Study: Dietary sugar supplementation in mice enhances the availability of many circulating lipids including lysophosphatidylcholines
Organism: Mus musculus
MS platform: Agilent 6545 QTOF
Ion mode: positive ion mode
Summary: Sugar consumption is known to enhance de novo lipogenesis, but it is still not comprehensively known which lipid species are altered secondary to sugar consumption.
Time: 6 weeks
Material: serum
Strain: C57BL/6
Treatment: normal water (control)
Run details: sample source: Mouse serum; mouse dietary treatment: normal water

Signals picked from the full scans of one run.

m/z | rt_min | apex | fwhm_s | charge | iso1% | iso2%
768.5 | 1.27 | 1.2e3 | 2 | 1 | 45 | -
1153.4 | 1.27 | 6.6e2 | 5 | 1 | 54 | -
362.8 | 1.27 | 6.2e2 | 2 | - | - | -
322.1 | 1.28 | 9.0e2 | 3 | - | - | -
1100.3 | 1.29 | 7.2e2 | 4 | 1 | 57 | -
161.1 | 1.30 | 1.2e3 | 6 | - | - | -
163.1 | 1.30 | 3.8e2 | 3 | - | - | -
325.1 | 1.31 | 1.1e3 | 4 | - | - | -
996.3 | 1.31 | 1.0e3 | 5 | 1 | 31 | -
171.1 | 1.31 | 7.3e2 | 2 | - | - | -
196.1 | 1.31 | 5.9e2 | 9 | - | - | -
225.2 | 1.31 | 4.8e2 | 5 | - | - | -
150.1 | 1.31 | 4.8e2 | 4 | - | - | -
760.5 | 1.31 | 2.9e2 | 5 | - | - | -
151.1 | 1.32 | 1.4e3 | 2 | - | - | -
165.1 | 1.32 | 1.2e3 | 2 | - | - | -
239.2 | 1.32 | 7.3e2 | 2 | - | - | -
189.1 | 1.32 | 6.0e2 | 5 | - | - | -
229.1 | 1.32 | 5.5e2 | 5 | - | - | -
208.1 | 1.32 | 3.9e2 | 9 | - | - | -
585.4 | 1.32 | 3.8e2 | 3 | - | - | -
169.1 | 1.33 | 1.6e3 | 5 | - | - | -
233.1 | 1.33 | 8.9e2 | 6 | - | - | -
188.1 | 1.33 | 7.0e2 | 4 | - | - | -
173.1 | 1.33 | 4.7e2 | 6 | - | - | -
246.1 | 1.33 | 4.0e2 | 3 | - | - | -
432.3 | 1.34 | 1.8e3 | 2 | - | - | -
608.4 | 1.34 | 1.7e3 | 2 | - | - | -
232.1 | 1.34 | 1.3e3 | 2 | - | - | -
198.1 | 1.34 | 9.9e2 | 2 | - | - | -
174.1 | 1.34 | 9.7e2 | 4 | - | - | -
182.1 | 1.34 | 8.6e2 | 6 | - | - | -
156.1 | 1.34 | 8.4e2 | 3 | - | - | -
262.2 | 1.34 | 7.6e2 | 4 | - | - | -
194.1 | 1.34 | 7.4e2 | 3 | - | - | -
241.1 | 1.34 | 6.7e2 | 3 | - | - | -
174.1 | 1.34 | 6.0e2 | 5 | - | - | -
224.1 | 1.34 | 6.0e2 | 5 | - | - | -
214.1 | 1.34 | 5.2e2 | 5 | - | - | -
213.2 | 1.34 | 5.1e2 | 5 | - | - | -
